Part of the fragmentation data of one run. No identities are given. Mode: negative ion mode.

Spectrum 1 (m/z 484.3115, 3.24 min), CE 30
464.3121 100
484.3098 80
440.3210 14
130.0860 13
228.1721 7
186.1201 4
186.1323 4
61.9876 2

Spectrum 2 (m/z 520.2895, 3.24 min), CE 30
438.2958 100
520.2900 36
222.0013 6
484.3062 4

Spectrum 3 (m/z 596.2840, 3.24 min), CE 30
536.2654 100
237.9783 13
178.9404 5
536.3116 2
522.4092 2

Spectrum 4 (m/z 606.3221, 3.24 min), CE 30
546.3060 100
289.1809 5
222.0078 4

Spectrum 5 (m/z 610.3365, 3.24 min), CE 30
550.3146 100
550.2628 40
530.2245 28
522.2509 26
325.1936 26
363.2482 20
140.0198 8
536.3620 7
522.2303 5
196.0391 4

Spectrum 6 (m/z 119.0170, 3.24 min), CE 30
59.0152 100

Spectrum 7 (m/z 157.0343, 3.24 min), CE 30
59.0151 100

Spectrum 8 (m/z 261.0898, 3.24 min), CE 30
157.0179 100
201.0046 91

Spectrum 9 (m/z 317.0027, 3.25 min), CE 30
159.0139 100
59.0141 42
217.0023 40
173.0098 24
99.9274 23
256.9777 22
141.0087 22
75.0055 20
174.9876 18
175.0470 18
238.9719 14
116.9266 10

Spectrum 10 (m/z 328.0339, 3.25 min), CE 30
148.0075 100
70.0292 52
61.9865 49

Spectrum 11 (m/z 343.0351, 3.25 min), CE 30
201.0243 100
59.0146 50
157.0342 15
283.2694 6

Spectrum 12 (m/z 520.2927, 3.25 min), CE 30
438.3004 100
520.2886 50
162.9621 9
222.0034 7

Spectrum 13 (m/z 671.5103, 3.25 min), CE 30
671.5128 100
671.3796 5
671.5692 5
671.4624 3

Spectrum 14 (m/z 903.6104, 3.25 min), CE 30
464.3118 100
671.5033 83
438.3068 75
438.2827 67
61.9920 6

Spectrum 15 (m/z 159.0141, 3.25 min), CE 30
59.0142 100
97.0286 26
123.9042 12
99.9344 7

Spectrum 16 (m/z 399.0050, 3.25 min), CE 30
355.2713 100
159.0141 59
242.1846 41
298.9677 34
130.0843 30
185.1725 27
316.9938 24
59.0139 23
278.9310 11
61.9882 5

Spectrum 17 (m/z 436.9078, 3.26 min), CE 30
399.2615 100
197.0401 98
196.0366 98
316.9464 71
140.0140 59
376.2390 58
112.9922 43
78.9552 40
168.0703 39
61.9891 32

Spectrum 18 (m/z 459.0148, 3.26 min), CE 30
301.0266 100
217.0054 66
317.0011 46
422.9430 31
159.0145 28
159.0245 14

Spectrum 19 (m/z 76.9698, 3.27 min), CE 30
59.9671 100
76.9689 15

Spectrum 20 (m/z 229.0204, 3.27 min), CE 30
112.9974 100
99.0052 88
46.9943 40
96.9597 23
84.9915 11

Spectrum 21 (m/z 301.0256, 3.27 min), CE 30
159.0128 100
59.0148 43
115.0270 35
201.0255 34
240.9893 18

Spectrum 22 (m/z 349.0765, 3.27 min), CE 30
174.0147 100
248.9843 19
289.0545 18
113.9950 12
102.0307 7
129.0229 5
289.0743 5
127.0002 3
75.0129 2
125.0209 2

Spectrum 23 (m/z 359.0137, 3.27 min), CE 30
217.0025 100
59.0138 53
173.0140 41
201.0253 37
157.0332 8
156.9807 3
156.9907 3
61.9899 2

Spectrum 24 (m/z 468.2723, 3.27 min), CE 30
253.2135 100
140.0115 44
196.0303 31
214.0452 22

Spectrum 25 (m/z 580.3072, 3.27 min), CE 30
520.2879 100
222.0028 2

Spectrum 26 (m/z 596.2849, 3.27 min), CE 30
536.2656 100
237.9782 8
178.9404 4
520.2790 2

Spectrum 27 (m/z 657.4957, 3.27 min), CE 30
657.4968 100
124.0182 2
655.4090 1
597.2963 1

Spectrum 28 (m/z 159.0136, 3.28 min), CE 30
59.0156 100
99.9241 94
123.9024 68
116.9324 44

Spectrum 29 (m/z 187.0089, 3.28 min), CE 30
99.0107 100
59.0180 57
69.0339 15

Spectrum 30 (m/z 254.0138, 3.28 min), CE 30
61.9888 100
45.9965 2

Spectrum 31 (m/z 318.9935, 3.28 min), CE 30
258.9826 100
258.9318 86
176.9712 59
59.0157 34
161.0068 34
57.9751 7

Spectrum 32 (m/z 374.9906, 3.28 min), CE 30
216.9997 100
59.0138 21
173.0108 15
173.0222 7

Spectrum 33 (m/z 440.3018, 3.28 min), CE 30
440.3017 100
438.2957 17
379.2560 7
140.0101 4
397.2617 2
438.3240 2
395.2605 2
377.2673 2
377.2424 1
142.0137 1
389.1853 1
378.2505 1
78.9588 1
141.0079 1

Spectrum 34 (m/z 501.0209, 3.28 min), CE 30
216.9984 100
359.0015 68
438.2927 36
201.0218 36
359.0269 10
201.0349 8
438.3255 6
59.0130 2

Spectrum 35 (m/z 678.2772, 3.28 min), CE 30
678.2792 100
618.2807 48
319.9765 46
618.3042 16

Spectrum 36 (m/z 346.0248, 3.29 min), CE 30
203.0183 100
59.0141 92
61.9898 71
286.0194 68
143.1084 66
202.0249 43

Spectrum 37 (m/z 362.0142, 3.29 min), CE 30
59.0178 100

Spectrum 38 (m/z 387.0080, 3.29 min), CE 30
59.0132 100
201.0128 69

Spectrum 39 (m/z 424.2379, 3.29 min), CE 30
227.2005 100
220.0509 26
196.0314 25
78.9588 20

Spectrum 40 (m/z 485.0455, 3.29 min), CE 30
201.0260 100
343.0429 34
61.9915 7

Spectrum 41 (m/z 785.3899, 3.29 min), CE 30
397.1343 100
327.2325 28
415.1407 26
725.3734 19
725.3440 4
283.2299 3
253.0874 2

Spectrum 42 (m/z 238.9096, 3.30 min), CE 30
59.0149 100
160.9575 86
176.8910 50
71.0126 40
207.0462 36
223.0331 30
61.9899 30
159.8893 19
69.0375 17
116.9699 16
101.0260 15
116.9312 11

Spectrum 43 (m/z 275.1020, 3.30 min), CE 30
127.0517 100
59.0134 85
117.0018 72
256.9767 71

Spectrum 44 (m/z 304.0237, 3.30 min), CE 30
142.0068 100
161.0145 53
61.9913 17

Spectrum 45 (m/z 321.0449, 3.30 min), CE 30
141.0055 100

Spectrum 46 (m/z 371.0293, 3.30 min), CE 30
185.0312 100
59.0144 33
229.0274 26
61.9916 20

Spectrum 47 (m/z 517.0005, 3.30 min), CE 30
217.0052 100
374.9899 71
201.0278 7

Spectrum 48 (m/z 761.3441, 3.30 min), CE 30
119.0347 100

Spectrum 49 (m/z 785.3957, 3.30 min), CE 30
397.1310 100
415.1450 69
327.2318 48
725.3705 38
287.0818 7
235.0849 5
725.3424 3
283.2508 3

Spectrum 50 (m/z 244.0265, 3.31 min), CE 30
98.0062 100
140.0168 89
61.9895 61
96.9971 30
57.9778 20
79.9551 15
142.0034 15
63.9940 10
40.0208 8
59.0211 7

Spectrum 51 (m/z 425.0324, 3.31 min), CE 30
201.0240 100
213.1245 64
59.0131 29

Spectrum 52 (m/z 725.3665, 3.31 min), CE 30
397.1384 100
327.2300 61
415.1443 53
235.0812 16
283.2462 8
305.0854 6
89.0262 4
71.0143 3
179.0486 3

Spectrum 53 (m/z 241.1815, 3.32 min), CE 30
59.0146 100
141.0171 77
61.9899 51

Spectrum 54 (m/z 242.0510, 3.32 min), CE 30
61.9884 100

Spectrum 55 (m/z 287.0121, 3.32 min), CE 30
59.0146 100
93.0454 58
94.0494 53
61.9896 43
44.9989 34
41.9986 32
227.0861 30

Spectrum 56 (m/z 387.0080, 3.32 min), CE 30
59.0150 100
201.0093 94
242.9671 40
170.9943 27
199.0421 22
169.0030 20
141.0421 12
298.9896 9
184.9778 7
144.9798 6

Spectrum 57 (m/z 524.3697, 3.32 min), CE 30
450.3369 100
59.0152 25
450.3506 24
61.9888 12

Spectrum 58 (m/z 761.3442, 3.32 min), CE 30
761.3463 100
397.1278 25
701.3577 8

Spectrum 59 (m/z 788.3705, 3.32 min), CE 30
61.9898 100
728.3613 81
418.1603 61

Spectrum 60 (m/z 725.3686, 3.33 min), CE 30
397.1343 100
327.2314 61
415.1479 41
283.2386 5
235.0841 4
397.1797 3
229.1966 2

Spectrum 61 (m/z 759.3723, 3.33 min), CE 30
397.1348 100
699.3513 28
301.2168 19
415.1493 9
253.1019 6
741.3911 4
415.1738 4
699.4006 4
301.2456 3
119.9478 2

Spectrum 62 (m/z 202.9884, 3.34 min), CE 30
59.0139 100
61.0188 4
60.0168 2

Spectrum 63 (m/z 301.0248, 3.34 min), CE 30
159.0138 100
201.0224 40
59.0142 31
241.0113 14
115.0256 10
240.9988 3

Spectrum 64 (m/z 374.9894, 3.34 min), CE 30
217.0022 100
59.0136 18
173.0121 18

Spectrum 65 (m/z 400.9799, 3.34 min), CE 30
341.0075 100
318.9698 57
59.0141 31
356.9842 30
314.9685 21
296.9525 21
240.9971 19
217.0012 18
174.9915 16
230.1586 12
176.9769 11
141.0038 10
61.9893 9
340.9574 7

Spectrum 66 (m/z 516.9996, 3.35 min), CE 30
374.9883 100
217.0001 100
498.9445 53
454.8704 6
201.0189 3

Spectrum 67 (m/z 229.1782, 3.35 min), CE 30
41.0029 100
44.9996 26

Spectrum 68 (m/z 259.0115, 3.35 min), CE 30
59.0131 100

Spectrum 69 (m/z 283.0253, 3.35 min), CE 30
59.0144 100
201.0245 36
157.0322 22
201.0089 9

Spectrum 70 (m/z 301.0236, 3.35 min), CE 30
159.0132 100
59.0137 58
115.0219 15
201.0318 10
201.0219 7

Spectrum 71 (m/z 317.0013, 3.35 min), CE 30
159.0135 100
217.0027 77
256.9902 42
255.2318 17
59.0135 16
141.0005 15
174.9813 14
216.9541 8
173.0118 7
116.9282 6
115.0263 3

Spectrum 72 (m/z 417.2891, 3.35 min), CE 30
102.0545 100
59.0133 72

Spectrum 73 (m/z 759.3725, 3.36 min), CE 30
397.1310 100
301.2109 45
699.3552 32
415.1466 28
699.3210 19
287.0778 8
305.0817 5
235.0822 4
415.1222 3

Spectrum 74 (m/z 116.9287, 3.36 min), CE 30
99.9250 100
116.9291 14
99.9402 12

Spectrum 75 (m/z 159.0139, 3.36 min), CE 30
59.0143 100
116.9302 31
69.0346 3

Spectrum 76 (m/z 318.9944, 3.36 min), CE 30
176.9711 100
258.9662 63
214.9756 48
158.9566 33
229.0010 30
161.0067 17
59.0158 15
216.9388 10
216.9533 10

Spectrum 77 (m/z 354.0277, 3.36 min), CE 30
178.9799 100
102.0013 60
61.9894 59
59.0125 23
104.9968 15

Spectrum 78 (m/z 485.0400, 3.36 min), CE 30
201.0233 100
343.0345 65
385.0182 25

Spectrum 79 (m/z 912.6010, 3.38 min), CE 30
912.6035 100
750.5635 5
179.0562 1

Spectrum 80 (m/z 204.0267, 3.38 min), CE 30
59.0148 100
78.0350 66
61.9889 47
60.0163 40
57.9735 30

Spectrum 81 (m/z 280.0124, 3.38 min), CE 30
122.0271 100
78.0352 65
61.9874 50
80.9677 15

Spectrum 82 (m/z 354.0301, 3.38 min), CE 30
239.0055 100
102.0000 56
61.9887 19
41.9999 15
154.9987 15
115.0397 6

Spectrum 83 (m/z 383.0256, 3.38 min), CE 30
301.0194 100
159.0140 57

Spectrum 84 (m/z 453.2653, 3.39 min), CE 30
421.2347 100
196.0303 24
187.0735 24
149.0625 21

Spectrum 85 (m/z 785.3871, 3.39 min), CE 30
397.1358 100
725.3569 39
327.2372 21
415.1426 18
327.2199 11
725.4835 4

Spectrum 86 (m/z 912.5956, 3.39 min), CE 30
912.5996 100
912.6937 1

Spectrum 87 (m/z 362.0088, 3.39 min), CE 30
218.0042 100

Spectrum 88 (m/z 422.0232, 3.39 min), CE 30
280.0186 100
122.0249 53
280.0068 47

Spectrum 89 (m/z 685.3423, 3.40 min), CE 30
397.1282 100
287.2059 74
243.2055 39

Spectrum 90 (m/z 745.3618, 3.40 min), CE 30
287.2084 100
397.1441 44
415.1418 40
397.1273 39
235.0842 23
287.1881 17
415.1682 10

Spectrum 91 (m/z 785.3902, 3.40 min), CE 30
397.1347 100
327.2320 94
725.3655 68
415.1417 49
415.1610 22
235.0825 12
287.0764 7
125.0263 2

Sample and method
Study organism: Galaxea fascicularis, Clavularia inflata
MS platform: ABI Sciex 6600 TripleTOF
Study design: Two symbiotic corals, the stony coral Galaxea fascicularis and the soft coral Clavularia inflata, were exposed to acute heat stress (33 °C for 72 h) or kept at 27 °C. Whole holobiont metabolomes were compared to identify lineage-specific thermal responses.
Method: HILIC, negative mode
Material: whole coral holobiont
Time: 72 h
Treatment: control (27 °C)
Sample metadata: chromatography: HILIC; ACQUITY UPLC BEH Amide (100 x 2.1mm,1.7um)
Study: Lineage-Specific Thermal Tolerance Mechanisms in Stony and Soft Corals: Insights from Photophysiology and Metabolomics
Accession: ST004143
